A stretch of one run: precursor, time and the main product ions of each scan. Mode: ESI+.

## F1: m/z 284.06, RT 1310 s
70.80:21; 118.39:18; 153.02:15; 165.06:19; 178.72:15; 179.06:16; 182.09:15; 197.05:14; 203.57:16; 208.92:16; 216.93:14; 220.12:14; 225.21:17; 232.90:21; 234.94:15; 234.96:14; 238.43:18; 242.92:19; 244.94:18; 249.23:14; 251.91:17; 252.06:16; 252.91:24; 253.16:16; 260.92:31; 262.94:16; 264.49:19; 264.98:16; 265.14:14; 267.95:14; 268.13:15; 269.60:15; 269.92:31; 279.93:20; 282.13:16; 284.06:100

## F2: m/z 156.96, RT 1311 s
52.23:57; 55.74:13; 61.03:50; 62.17:18; 86.83:37; 97.96:60; 99.56:29; 106.96:43; 107.01:49; 107.96:45; 111.96:48; 114.48:17; 115.97:85; 116.98:68; 118.92:39; 120.94:34; 124.97:55; 125.98:53; 132.96:48; 132.99:39; 133.98:100; 134.48:40; 135.00:47; 135.06:32; 136.48:46; 138.98:28; 140.05:22; 142.98:57; 143.48:45; 144.00:34; 145.49:39; 145.99:46; 149.12:56; 150.17:21; 152.95:36; 154.91:39

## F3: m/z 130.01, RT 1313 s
46.75:48; 83.46:10; 97.50:91; 100.95:66; 108.04:100; 112.86:16; 113.96:86; 115.48:83; 116.53:98; 116.93:98; 118.94:62

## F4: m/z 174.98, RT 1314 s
49.90:29; 61.29:18; 71.24:22; 83.30:24; 89.45:26; 90.61:25; 115.97:20; 116.97:23; 118.07:17; 120.95:29; 124.98:44; 125.47:22; 125.99:19; 126.96:21; 133.98:22; 134.94:45; 136.94:24; 137.85:19; 138.95:21; 138.98:17; 140.95:18; 141.96:23; 142.99:27; 145.95:22; 148.54:29; 156.96:41; 156.98:28; 158.00:24; 158.09:25; 158.97:40; 160.92:24; 162.97:25; 163.96:23; 172.97:54; 174.97:100; 175.01:24

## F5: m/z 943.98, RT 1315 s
68.62:12; 298.13:21; 438.86:5; 707.77:5; 731.63:26; 776.69:13; 782.64:14; 791.21:27; 806.43:40; 843.15:36; 846.99:5; 847.16:26; 848.92:13; 855.45:35; 877.15:25; 877.27:6; 882.79:33; 883.68:21; 928.58:17; 928.70:30; 944.00:100; 944.09:23

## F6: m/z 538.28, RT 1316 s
77.78:33; 124.08:48; 148.01:64; 149.10:32; 151.08:45; 154.31:35; 313.09:32; 330.96:34; 395.26:34; 405.53:46; 406.35:32; 408.64:31; 408.84:32; 412.24:31; 413.24:43; 418.83:42; 421.83:35; 429.87:35; 446.84:39; 452.00:38; 456.93:32; 474.67:43; 474.79:41; 480.48:37; 484.24:32; 486.33:35; 497.90:41; 498.50:100; 499.00:69; 500.80:36; 504.01:36; 507.50:45; 508.00:39; 520.27:52; 520.31:41; 538.28:72

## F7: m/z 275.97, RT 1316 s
111.43:21; 112.90:26; 134.94:23; 173.09:24; 177.15:25; 181.92:28; 182.10:36; 189.56:20; 198.93:31; 198.95:27; 207.91:20; 210.90:24; 214.88:27; 214.92:30; 216.94:42; 217.00:20; 218.42:25; 221.92:23; 225.91:26; 232.93:23; 233.07:21; 234.95:100; 234.99:31; 235.95:23; 244.02:29; 248.94:26; 252.17:26; 252.96:30; 253.16:23; 254.95:21; 255.93:20; 257.97:29; 264.14:23; 266.61:27; 266.95:22; 272.99:26

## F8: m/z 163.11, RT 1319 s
82.28:16; 87.90:23; 97.06:20; 106.97:25; 110.04:23; 110.98:20; 113.04:25; 115.97:21; 116.97:22; 119.04:20; 121.55:25; 122.55:22; 124.97:37; 125.01:16; 127.54:17; 128.05:26; 129.06:23; 129.98:22; 130.56:47; 131.06:19; 131.15:30; 133.98:46; 134.48:24; 135.09:18; 136.94:15; 139.56:100; 139.60:30; 140.06:70; 140.57:20; 143.95:22; 144.08:21; 149.06:22; 150.07:22; 152.94:24; 156.97:21; 163.09:25

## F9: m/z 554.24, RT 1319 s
87.04:6; 110.03:6; 119.95:6; 136.11:5; 138.06:5; 211.14:6; 272.23:7; 291.97:6; 308.24:5; 318.25:5; 361.18:5; 381.34:6; 384.17:5; 418.83:5; 427.88:6; 462.06:6; 471.34:6; 480.84:5; 495.46:5; 500.21:12; 500.26:9; 501.22:7; 506.23:6; 513.11:7; 518.22:29; 519.22:17; 525.79:5; 528.30:6; 535.32:8; 536.23:40; 537.24:15; 538.24:12; 543.52:7; 552.31:6; 552.68:5; 554.24:100

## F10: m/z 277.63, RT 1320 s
51.25:33; 58.70:37; 117.98:35; 134.79:37; 134.94:31; 135.94:30; 140.02:39; 154.96:46; 169.96:36; 170.97:30; 171.07:25; 180.95:36; 192.14:26; 198.93:34; 198.95:26; 212.91:27; 216.94:100; 218.96:44; 229.55:42; 234.95:70; 235.96:64; 236.94:31; 236.97:36; 237.08:25; 238.54:43; 248.94:23; 250.43:34; 252.96:67; 254.94:22; 256.42:44; 257.97:47; 258.96:29; 259.96:42; 263.17:35; 266.87:27; 268.07:39

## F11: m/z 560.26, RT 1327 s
68.23:18; 105.07:17; 133.08:15; 146.10:23; 226.17:16; 254.21:42; 265.19:17; 295.23:15; 332.86:14; 340.37:17; 382.30:18; 428.83:16; 431.21:15; 449.80:17; 469.23:16; 474.13:20; 477.63:16; 482.77:17; 495.15:14; 502.36:16; 505.53:21; 510.50:18; 517.78:16; 522.26:14; 524.06:14; 526.80:14; 532.11:20; 539.88:15; 556.36:19; 556.63:22; 557.24:19; 557.37:23; 558.26:24; 558.47:16; 560.27:100; 560.34:26

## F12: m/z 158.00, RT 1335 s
54.85:24; 76.89:27; 93.52:3; 97.96:26; 98.51:31; 106.50:27; 106.96:30; 106.99:38; 108.00:7; 113.97:30; 115.97:52; 116.48:20; 116.97:23; 124.98:33; 125.00:24; 125.47:21; 133.98:100; 134.94:23; 136.00:36; 137.50:31; 138.95:30; 141.00:25; 142.70:27; 142.98:30; 143.01:27; 143.98:25; 151.07:20

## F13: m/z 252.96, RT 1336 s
80.46:17; 82.40:19; 116.55:19; 135.19:18; 144.91:24; 150.44:21; 155.05:19; 158.62:19; 178.85:19; 180.92:19; 183.05:27; 195.30:22; 198.92:35; 200.93:18; 202.45:29; 203.91:22; 213.92:19; 214.92:33; 215.19:30; 216.94:46; 218.94:20; 219.45:22; 221.05:19; 221.92:23; 231.10:18; 232.03:23; 232.43:25; 232.94:21; 234.95:100; 236.95:43; 239.93:18; 242.42:23; 249.44:19; 252.71:24; 252.96:18; 253.18:21

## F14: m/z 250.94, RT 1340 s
72.88:30; 78.08:29; 123.05:24; 155.00:23; 170.00:20; 172.91:21; 173.90:21; 183.62:25; 185.94:33; 190.94:41; 194.91:22; 196.94:21; 200.90:25; 201.95:25; 202.93:28; 203.94:32; 208.95:27; 209.44:33; 214.92:25; 216.94:41; 217.94:28; 218.95:27; 219.62:31; 220.93:25; 224.13:27; 230.12:33; 230.93:47; 232.93:24; 234.95:100; 235.94:21; 236.64:29; 236.96:27; 238.53:23; 239.93:24; 248.94:24; 249.20:21

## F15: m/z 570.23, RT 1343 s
122.06:35; 126.05:44; 173.14:29; 199.05:28; 203.06:47; 225.15:40; 227.17:30; 232.09:54; 254.19:35; 271.15:33; 274.09:36; 285.08:30; 285.14:36; 299.14:100; 300.15:29; 302.87:27; 331.39:48; 385.28:28; 396.33:41; 426.82:31; 445.02:31; 451.10:36; 456.83:30; 461.14:36; 462.21:50; 466.55:48; 472.50:41; 479.06:39; 524.79:35; 530.48:36; 534.10:48; 536.84:30; 547.84:35; 555.24:43; 568.21:43; 570.23:38

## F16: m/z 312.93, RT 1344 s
50.64:47; 156.89:37; 180.92:36; 183.12:25; 211.09:30; 212.96:43; 215.89:25; 218.97:38; 244.92:33; 248.91:27; 252.90:25; 253.12:28; 253.91:25; 254.42:37; 257.63:33; 258.82:25; 258.90:38; 262.27:30; 264.92:35; 270.89:44; 270.96:39; 271.26:25; 276.22:25; 276.91:49; 277.90:33; 292.90:34; 294.92:100; 296.92:41; 299.48:41; 299.89:33; 300.89:29; 308.91:32; 309.41:28; 309.91:32; 310.92:31; 312.93:41

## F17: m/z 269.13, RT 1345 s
92.71:18; 106.79:6; 116.94:15; 118.88:10; 129.11:28; 130.86:14; 141.17:9; 141.44:3; 144.07:3; 156.11:6; 167.00:15; 170.10:3; 196.94:26; 197.98:22; 199.24:3; 212.92:14; 215.99:19; 224.15:20; 226.17:21; 227.95:12; 230.93:16; 230.95:21; 231.05:22; 234.93:23; 237.53:5; 242.95:19; 251.04:21; 252.99:18; 253.03:19; 267.17:6; 269.13:100; 269.17:22

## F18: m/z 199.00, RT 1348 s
57.94:27; 86.42:28; 90.67:34; 91.84:34; 115.99:27; 116.64:26; 116.94:52; 122.41:39; 122.58:34; 130.97:66; 138.96:98; 139.95:28; 142.99:28; 148.98:73; 152.96:30; 153.00:34; 154.44:42; 156.03:29; 156.96:51; 156.98:76; 157.96:29; 158.00:26; 158.97:35; 160.94:26; 160.97:59; 170.99:31; 174.97:100; 179.99:29; 180.94:27; 182.96:28; 183.00:29; 183.03:32; 194.91:29; 196.15:27; 198.97:35; 199.01:72

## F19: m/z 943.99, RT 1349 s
66.08:4; 119.94:4; 167.16:38; 207.54:4; 529.77:28; 612.65:4; 631.09:17; 651.25:9; 678.74:7; 749.23:18; 749.68:22; 780.14:8; 796.63:19; 805.69:23; 852.35:23; 870.74:29; 880.12:20; 885.45:10; 943.98:75; 944.00:100; 944.12:17

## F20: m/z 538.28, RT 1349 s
143.73:27; 148.00:69; 221.04:36; 310.11:36; 339.48:34; 375.30:43; 377.43:36; 392.84:26; 399.88:36; 409.80:36; 424.03:29; 424.83:28; 451.48:32; 453.56:27; 471.25:29; 479.82:32; 480.18:29; 480.50:40; 480.77:31; 483.99:37; 492.79:27; 496.30:31; 498.44:39; 498.49:100; 498.63:34; 502.25:32; 507.10:34; 507.50:72; 508.01:27; 510.50:29; 518.68:31; 519.00:29; 521.52:28; 536.25:32; 538.28:55; 538.35:38

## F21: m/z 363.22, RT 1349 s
86.23:35; 122.07:37; 123.08:36; 156.16:39; 170.96:36; 184.09:39; 199.10:37; 201.12:34; 213.01:34; 213.13:36; 228.03:33; 243.87:48; 254.43:51; 258.53:39; 269.92:46; 271.41:33; 274.92:42; 278.60:34; 283.22:41; 286.16:44; 290.91:48; 305.14:43; 305.48:41; 313.35:53; 316.56:36; 317.18:38; 327.19:37; 341.37:45; 343.26:36; 346.62:42; 347.12:46; 347.63:46; 348.73:44; 349.88:33; 357.86:48; 363.22:100

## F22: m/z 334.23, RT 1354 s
116.07:36; 131.91:35; 160.87:54; 162.97:50; 178.11:41; 183.04:36; 190.61:40; 190.94:34; 194.88:47; 203.16:38; 219.17:100; 219.20:41; 220.18:45; 220.49:42; 233.93:51; 244.68:37; 251.02:38; 251.16:58; 269.13:41; 277.58:62; 279.66:45; 284.90:47; 285.91:44; 291.90:43; 293.39:54; 294.92:44; 296.40:43; 297.30:53; 298.66:64; 312.50:36; 312.91:49; 312.94:57; 314.93:41; 317.61:34; 317.93:48; 318.02:38

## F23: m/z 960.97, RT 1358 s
186.09:70; 416.54:59; 420.79:11; 557.36:54; 562.17:55; 609.24:46; 659.42:11; 737.62:77; 767.64:11; 786.73:55; 862.32:30; 868.11:57; 889.63:88; 909.62:68; 915.32:75; 917.07:80; 919.91:29; 920.05:46; 929.57:36; 947.92:57; 948.09:20; 953.16:52; 960.95:88; 960.98:100; 961.03:68

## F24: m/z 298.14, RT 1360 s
57.75:31; 145.05:45; 151.05:38; 167.09:39; 170.93:37; 189.24:35; 199.05:38; 207.00:42; 208.93:37; 213.01:37; 228.17:34; 235.90:35; 247.91:32; 248.09:37; 255.17:35; 255.66:45; 258.26:32; 268.63:82; 269.12:60; 269.62:41; 269.73:38; 273.08:35; 275.97:35; 276.92:32; 277.64:100; 279.61:40; 280.64:43; 281.44:38; 282.40:37; 284.13:34; 284.99:41; 288.65:34; 289.16:39; 293.63:42; 295.64:37; 296.43:32

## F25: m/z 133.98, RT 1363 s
58.09:26; 83.51:35; 106.96:31; 113.96:29; 115.97:49; 116.93:57; 124.97:40; 133.98:100

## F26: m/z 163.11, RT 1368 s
44.98:29; 77.53:34; 77.86:31; 89.46:35; 101.95:24; 107.47:39; 110.05:30; 111.04:43; 112.54:33; 115.53:40; 119.54:22; 119.67:13; 121.55:35; 124.98:39; 125.98:24; 129.05:39; 131.05:35; 133.98:29; 134.48:29; 135.89:18; 136.05:7; 137.06:37; 139.56:100; 140.07:29; 140.10:37; 142.99:16; 143.49:39; 145.08:23; 146.97:28; 148.56:27; 149.06:23; 152.96:33

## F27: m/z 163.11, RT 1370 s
91.84:36; 97.96:32; 100.01:36; 101.03:31; 103.41:36; 106.97:35; 109.52:50; 110.04:33; 113.04:27; 115.97:66; 119.05:31; 122.95:38; 124.98:41; 125.47:31; 128.05:43; 129.05:36; 130.05:36; 130.55:99; 131.05:32; 133.97:41; 134.98:31; 137.06:29; 137.56:31; 138.98:27; 139.56:100; 140.06:34; 140.56:29; 141.01:28; 142.98:32; 143.48:28; 145.95:42; 146.01:33; 148.56:38; 149.06:37; 152.96:34; 158.04:43

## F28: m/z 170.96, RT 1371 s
46.57:39; 60.24:28; 68.14:35; 70.02:37; 102.30:29; 106.96:38; 110.96:27; 116.93:35; 117.00:14; 121.03:30; 128.95:27; 128.99:33; 130.01:56; 131.96:36; 132.00:30; 132.99:29; 133.98:43; 134.94:100; 136.94:26; 142.52:30; 144.08:17; 148.02:24; 148.57:32; 151.54:22; 152.95:27; 154.94:33; 154.98:51; 158.97:22; 163.96:36; 170.96:41

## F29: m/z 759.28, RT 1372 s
173.14:32; 211.09:29; 251.54:25; 261.95:24; 269.13:17; 297.11:42; 298.12:23; 377.86:17; 439.48:19; 474.17:25; 478.18:19; 510.39:38; 523.30:18; 534.18:20; 560.08:32; 566.28:20; 574.82:25; 583.25:41; 584.24:23; 584.28:20; 594.72:27; 600.68:21; 603.77:24; 624.71:35; 656.41:19; 659.86:21; 662.88:24; 689.03:18; 699.79:22; 703.06:28; 703.17:23; 713.28:21; 741.26:20; 746.37:18; 759.29:100; 759.36:21

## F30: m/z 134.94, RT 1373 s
59.68:56; 66.92:72; 70.69:24; 91.05:49; 97.95:74; 115.96:65; 116.93:68; 120.94:82; 124.80:72; 124.97:100; 125.98:90; 134.95:54

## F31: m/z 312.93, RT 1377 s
57.03:24; 136.07:19; 137.04:22; 180.35:31; 212.92:29; 224.89:20; 234.58:31; 234.93:25; 236.00:29; 240.10:29; 243.39:19; 245.85:28; 253.60:19; 255.94:28; 265.90:30; 268.61:25; 269.42:29; 270.43:36; 270.61:20; 270.92:22; 276.91:54; 278.91:20; 288.15:25; 289.01:27; 290.90:30; 293.67:23; 294.92:100; 295.92:25; 296.86:20; 296.92:23; 299.76:24; 299.89:23; 301.92:22; 303.32:36; 312.93:47; 313.30:23

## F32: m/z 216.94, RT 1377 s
68.01:26; 85.65:37; 128.05:41; 131.01:59; 132.91:32; 134.95:44; 138.55:37; 140.91:44; 146.98:33; 152.99:38; 155.92:32; 156.51:27; 156.96:42; 158.03:40; 160.97:34; 161.05:42; 164.47:40; 167.04:52; 175.09:33; 175.44:38; 175.47:43; 176.99:29; 178.03:52; 187.06:41; 194.94:44; 198.52:47; 200.04:34; 200.92:31; 200.95:59; 201.94:30; 202.94:100; 203.96:59; 204.46:46; 206.03:53; 210.96:53; 217.10:44

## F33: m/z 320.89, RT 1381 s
68.48:55; 84.97:34; 112.63:39; 158.98:44; 163.97:59; 171.15:40; 224.12:35; 235.60:38; 242.94:36; 245.15:36; 251.89:41; 259.89:38; 268.12:41; 268.62:39; 277.63:61; 278.63:39; 279.41:41; 286.21:43; 286.63:100; 286.67:44; 287.14:80; 287.62:34; 289.13:67; 289.64:41; 290.90:61; 291.91:39; 295.32:44; 295.62:56; 295.65:67; 296.14:86; 298.14:38; 307.12:37; 307.65:36; 308.90:46; 309.99:35; 311.88:36

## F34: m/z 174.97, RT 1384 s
69.81:29; 80.79:30; 80.86:48; 106.99:42; 124.98:31; 125.96:47; 134.94:29; 136.97:33; 138.95:40; 152.97:32; 154.60:21; 155.97:15; 156.96:98; 157.02:27; 157.96:44; 163.96:31; 166.26:17; 166.52:9; 173.07:28; 174.97:100

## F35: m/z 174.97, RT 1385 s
62.62:29; 93.21:25; 106.97:44; 110.95:30; 118.92:34; 122.46:20; 124.98:39; 126.48:40; 128.20:35; 128.98:29; 130.53:40; 133.98:32; 134.94:55; 134.98:43; 135.69:31; 137.50:8; 138.94:40; 139.96:29; 142.98:31; 144.96:23; 149.50:26; 150.00:37; 152.96:27; 154.03:8; 154.52:29; 156.96:100; 158.96:23; 161.07:4; 166.01:25; 170.97:38; 173.13:27; 174.97:41

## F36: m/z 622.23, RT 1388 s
114.41:27; 187.14:27; 281.31:25; 441.18:25; 461.56:30; 469.16:21; 497.15:26; 503.32:23; 518.23:23; 520.42:31; 525.29:29; 529.23:25; 542.15:24; 546.80:23; 550.26:32; 554.23:27; 558.31:22; 560.19:25; 574.72:26; 575.40:31; 575.70:34; 576.22:23; 576.26:32; 577.92:38; 578.21:22; 578.52:35; 578.71:31; 578.75:23; 580.20:25; 581.86:26; 594.24:31; 596.22:46; 603.32:29; 605.22:23; 622.23:100; 622.23:59

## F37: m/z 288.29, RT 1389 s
48.73:8; 49.86:7; 55.45:10; 62.67:7; 95.08:7; 102.05:7; 106.08:13; 109.04:11; 135.04:7; 147.99:7; 194.53:8; 212.50:7; 219.45:8; 225.75:9; 228.60:8; 234.02:7; 242.09:10; 242.97:8; 243.00:7; 243.74:9; 244.92:7; 246.95:7; 248.40:7; 253.42:7; 257.95:7; 260.63:8; 260.92:8; 262.63:7; 262.76:9; 263.65:7; 266.94:8; 268.62:8; 278.63:7; 286.30:7; 288.29:100; 288.34:11

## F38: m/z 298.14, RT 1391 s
56.93:21; 84.01:21; 88.35:22; 92.29:24; 122.11:23; 124.00:23; 159.98:22; 163.11:22; 163.97:64; 165.97:26; 169.56:23; 181.56:25; 181.98:100; 187.06:24; 199.99:22; 204.10:22; 214.92:21; 217.00:21; 225.17:23; 234.59:23; 240.60:23; 245.06:25; 261.63:24; 266.98:21; 267.63:29; 268.76:25; 277.63:53; 280.09:22; 283.08:24; 286.63:89; 286.75:23; 287.65:24; 289.65:22; 293.11:22; 295.64:83; 296.63:48

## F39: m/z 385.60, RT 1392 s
118.97:49; 128.98:39; 159.03:43; 197.08:49; 243.20:40; 252.11:40; 291.80:54; 313.42:51; 315.11:48; 325.46:58; 328.09:42; 329.89:94; 333.61:44; 336.43:49; 346.02:49; 346.89:41; 349.08:48; 352.45:49; 353.97:51; 354.11:56; 356.12:60; 358.13:45; 358.69:59; 359.71:58; 360.12:41; 361.72:43; 363.12:100; 363.60:45; 364.36:56; 364.91:41; 371.62:43; 373.60:57; 374.85:40; 377.11:49; 377.61:47; 382.82:47

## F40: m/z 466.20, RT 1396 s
137.05:31; 189.09:31; 195.96:31; 201.10:33; 203.41:31; 246.51:31; 260.11:31; 276.13:33; 283.18:33; 285.12:31; 286.12:30; 300.12:29; 319.12:31; 324.03:30; 333.11:30; 343.13:46; 346.18:34; 355.16:30; 362.16:29; 371.14:30; 379.82:29; 392.20:30; 397.37:41; 397.99:32; 413.18:30; 415.93:36; 426.55:33; 428.84:30; 441.84:44; 446.88:34; 449.23:31; 451.17:31; 463.27:38; 464.50:39; 466.10:38; 466.20:100

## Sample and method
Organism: Mus musculus
Instrument: maXis
Study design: Mass spectrometry of mouse samples from a maternal immune stimulation model of autism. Samples cover feces, intestine, cecum, brain and serum, plus plant feed and control runs.
Sample: material: intestine
Project: Autism MIA mouse model 20140808
Repository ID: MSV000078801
